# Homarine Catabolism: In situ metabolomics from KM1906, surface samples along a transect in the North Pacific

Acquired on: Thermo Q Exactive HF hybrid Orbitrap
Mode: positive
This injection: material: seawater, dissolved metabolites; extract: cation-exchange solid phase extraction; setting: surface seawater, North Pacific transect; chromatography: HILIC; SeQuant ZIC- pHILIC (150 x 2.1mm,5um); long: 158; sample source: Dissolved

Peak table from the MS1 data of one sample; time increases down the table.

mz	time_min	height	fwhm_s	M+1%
128.071	2.24	3.3e4	23	-
167.045	2.24	3.2e4	16	-
291.076	2.24	3.0e4	8	-
217.061	2.26	9.3e4	5	-
169.086	2.26	9.1e4	5	-
267.076	2.26	9.1e4	6	-
191.045	2.26	8.5e4	5	-
249.066	2.26	8.3e4	5	-
256.166	2.26	7.5e4	4	-
240.077	2.26	7.2e4	9	-
94.029	2.26	7.1e4	4	-
421.093	2.26	6.9e4	5	-
204.123	2.26	6.9e4	5	-
150.055	2.26	6.9e4	5	-
142.086	2.26	6.8e4	27	-
195.113	2.26	6.8e4	10	-
182.118	2.26	6.7e4	6	-
290.207	2.26	6.7e4	5	-
213.123	2.26	6.6e4	5	-
264.066	2.26	6.4e4	8	-
237.123	2.26	6.3e4	8	-
264.180	2.26	6.3e4	5	-
265.061	2.26	6.2e4	5	-
230.045	2.26	6.2e4	6	-
243.077	2.26	6.2e4	5	-
149.071	2.26	5.9e4	5	-
293.092	2.26	5.9e4	5	-
116.071	2.26	5.9e4	9	-
229.118	2.26	5.8e4	5	-
203.082	2.26	5.7e4	5	-
183.113	2.26	5.4e4	13	-
221.071	2.26	5.1e4	35	-
203.045	2.26	5.0e4	7	-
210.112	2.26	4.9e4	5	-
178.086	2.26	4.8e4	5	-
86.097	2.26	4.8e4	22	-
316.164	2.26	4.8e4	5	-
222.112	2.26	4.8e4	6	-
127.087	2.26	4.7e4	16	-
257.056	2.26	4.6e4	6	-
312.229	2.26	4.6e4	12	-
212.128	2.26	4.5e4	6	-
167.082	2.26	4.3e4	8	-
193.134	2.26	4.0e4	17	-
209.129	2.26	3.9e4	8	-
120.081	2.26	3.9e4	8	-
164.107	2.26	3.7e4	14	-
60.058	2.26	3.5e4	9	-
138.085	2.26	3.5e4	21	-
87.056	2.26	3.4e4	42	-
228.123	2.26	3.0e4	15	-
231.077	2.26	2.8e4	5	-
230.248	2.27	9.2e4	13	-
206.140	2.27	8.7e4	6	-
191.084	2.27	6.8e4	6	-
315.301	2.27	6.6e4	11	-
211.108	2.27	5.5e4	8	-
164.071	2.27	5.4e4	6	-
69.045	2.27	5.1e4	10	-
77.039	2.27	4.8e4	17	-
227.392	2.27	4.7e4	9	-
83.050	2.27	4.5e4	9	-
241.104	2.27	3.6e4	5	-
112.087	2.27	3.1e4	22	-
304.176	2.27	3.1e4	17	-
280.175	2.29	8.1e4	4	-
166.050	2.29	5.6e4	19	-
205.061	2.29	5.5e4	17	-
315.158	2.29	4.1e4	7	-
75.094	2.29	2.7e4	89	-
226.107	2.29	2.4e4	6	-
139.018	2.30	6.9e4	37	-
193.095	2.30	2.9e4	16	-
329.280	2.32	4.0e4	25	-
136.112	2.32	2.4e4	70	-
113.060	2.32	2.0e4	4	-
110.097	2.32	1.7e4	8	-
208.191	2.32	1.6e4	5	-
166.144	2.32	1.6e4	13	-
219.047	2.33	3.0e4	38	-
148.039	2.35	2.3e4	34	-
132.121	2.35	2.3e4	66	-
191.111	2.36	3.6e4	22	-
208.154	2.36	2.3e4	8	-
85.051	2.36	2.1e4	9	-
174.074	2.38	6.6e4	28	-
168.946	2.38	3.6e4	34	-
112.112	2.38	2.4e4	14	-
140.959	2.38	2.3e4	9	-
195.113	2.38	1.9e4	14	-
185.092	2.38	1.6e4	8	-
99.092	2.41	6.9e4	54	-
139.075	2.41	2.2e4	17	-
128.144	2.41	1.9e4	22	-
144.927	2.42	4.5e4	34	-
91.051	2.42	2.6e4	55	-
355.368	2.44	2.9e4	15	-
183.169	2.44	2.7e4	14	-
218.936	2.44	2.5e4	26	-
68.050	2.44	2.5e4	96	-
134.071	2.44	1.9e4	8	-
124.039	2.45	5.1e4	21	-
278.903	2.45	3.8e4	32	-
186.149	2.45	2.6e4	33	-
126.066	2.45	2.5e4	7	-
357.099	2.45	2.2e4	11	-
160.133	2.45	1.6e4	9	-
114.105	2.47	2.8e4	91	-
126.128	2.47	2.2e4	11	-
240.918	2.47	2.1e4	19	-
139.112	2.47	2.1e4	34	-
288.113	2.47	1.9e4	15	-
391.961	2.47	1.8e4	9	-
212.033	2.49	3.6e4	20	-
148.052	2.49	2.6e4	9	-
79.022	2.49	2.1e4	18	-
72.045	2.50	2.5e4	20	-
286.212	2.50	2.3e4	24	-
134.096	2.50	2.2e4	6	-
132.965	2.50	2.1e4	17	-
289.248	2.50	2.1e4	8	-
170.154	2.50	1.5e4	9	-
237.911	2.52	8.7e4	8	-
192.096	2.52	5.9e4	30	-
142.004	2.52	2.1e4	11	-
198.066	2.53	9.4e4	47	-
151.012	2.53	9.2e4	11	-
398.994	2.53	8.3e4	15	-
357.967	2.53	4.3e4	13	-
256.059	2.53	2.7e4	33	-
709.515	2.53	1.8e4	8	-
103.956	2.55	6.9e4	14	-
130.967	2.55	5.8e4	15	-
384.978	2.55	3.6e4	19	-
411.989	2.55	2.4e4	15	-
204.066	2.55	2.4e4	18	-
84.045	2.55	2.2e4	21	-
324.846	2.55	2.0e4	6	-
181.097	2.55	1.9e4	15	-
135.055	2.56	7.7e4	18	-
105.954	2.56	3.3e4	18	-
227.388	2.56	2.7e4	17	-
359.966	2.56	2.4e4	16	-
339.920	2.56	2.2e4	15	-
163.039	2.58	7.5e4	13	-
193.102	2.58	2.5e4	34	-
304.248	2.58	2.3e4	16	-
97.048	2.59	8.6e4	14	-
360.248	2.59	6.3e4	35	-
121.966	2.59	2.4e4	9	-
202.975	2.59	2.3e4	12	-
162.033	2.61	6.3e4	12	-
400.992	2.61	3.4e4	17	-
117.066	2.61	2.1e4	16	-
126.066	2.61	2.0e4	41	-
198.112	2.61	1.8e4	7	-
124.097	2.62	4.1e4	17	-
121.040	2.62	2.8e4	34	-
239.149	2.62	1.8e4	5	-
227.391	2.62	1.7e4	14	-
213.093	2.62	1.6e4	12	-
215.045	2.64	5.8e4	29	-
361.253	2.64	2.6e4	16	-
399.891	2.64	2.2e4	22	-
338.056	2.64	2.2e4	32	-
184.061	2.64	1.9e4	24	-
384.146	2.64	1.9e4	11	-
191.045	2.64	1.8e4	29	-
183.113	2.64	1.6e4	5	-
84.056	2.65	4.7e4	24	-
243.207	2.65	1.9e4	11	-
125.082	2.65	1.8e4	10	-
93.070	2.65	1.5e4	9	-
183.169	2.67	2.2e4	5	-
171.102	2.67	2.0e4	12	-
165.066	2.67	1.9e4	18	-
315.190	2.68	6.0e4	43	-
157.170	2.68	2.5e4	65	-
357.098	2.68	2.2e4	30	-
136.039	2.68	2.1e4	12	-
165.139	2.68	1.9e4	25	-
88.022	2.68	1.5e4	11	-
343.154	2.70	1.7e4	17	-
127.075	2.70	1.6e4	70	-
137.071	2.71	3.0e4	17	-
126.128	2.71	2.4e4	9	-
90.111	2.71	1.5e4	10	-
304.175	2.73	1.6e4	4	-
186.185	2.74	3.0e4	50	-
173.128	2.74	2.1e4	55	-
273.254	2.74	2.1e4	16	-
208.181	2.76	2.3e4	8	-
288.113	2.76	1.9e4	6	-
170.154	2.76	1.6e4	18	-
190.061	2.78	4.3e4	52	-
227.385	2.78	2.7e4	16	-
401.887	2.78	2.3e4	42	-
216.123	2.78	1.8e4	8	-
148.052	2.78	1.6e4	10	-
207.040	2.78	1.6e4	9	-
